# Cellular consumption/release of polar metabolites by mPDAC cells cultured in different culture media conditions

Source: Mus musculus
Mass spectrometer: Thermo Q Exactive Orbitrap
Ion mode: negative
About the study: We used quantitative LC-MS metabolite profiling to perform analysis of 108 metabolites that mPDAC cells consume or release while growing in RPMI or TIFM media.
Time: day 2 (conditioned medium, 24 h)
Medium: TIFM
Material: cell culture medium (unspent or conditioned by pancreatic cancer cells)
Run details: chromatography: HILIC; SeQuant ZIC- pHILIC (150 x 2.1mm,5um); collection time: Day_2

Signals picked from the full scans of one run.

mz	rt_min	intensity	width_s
118.905	2.72	3.5e4	11
214.990	2.72	3.3e4	12
242.105	2.72	2.3e4	36
334.958	2.72	2.1e4	8
173.959	2.74	1.1e5	36
154.949	2.74	8.5e4	40
228.934	2.74	4.0e4	41
113.025	2.74	3.1e4	13
131.072	2.74	3.0e4	13
214.074	2.74	2.6e4	11
137.988	2.74	2.4e4	39
233.926	2.74	2.2e4	22
180.035	2.74	2.1e4	17
235.956	2.76	1.2e5	33
164.048	2.76	4.5e4	16
310.905	2.76	3.7e4	24
78.920	2.76	3.4e4	58
94.985	2.76	2.9e4	11
340.999	2.76	2.3e4	12
103.016	2.76	2.0e4	39
171.014	2.78	2.5e4	18
91.023	2.80	6.8e4	17
147.013	2.80	3.3e4	15
99.009	2.80	2.3e4	8
80.917	2.82	3.5e4	41
157.052	2.82	2.8e4	17
420.858	2.84	2.1e4	25
343.066	2.84	2.1e4	27
76.971	2.86	1.2e5	19
96.010	2.86	9.4e4	151
85.013	2.86	3.7e4	51
118.928	2.86	3.2e4	55
139.065	2.88	7.3e4	12
232.927	2.90	1.2e5	36
274.883	2.90	4.2e4	44
414.879	2.92	2.8e4	36
398.876	2.92	2.3e4	45
313.933	2.92	2.0e4	28
350.863	2.94	6.4e4	35
423.962	2.94	2.8e4	7
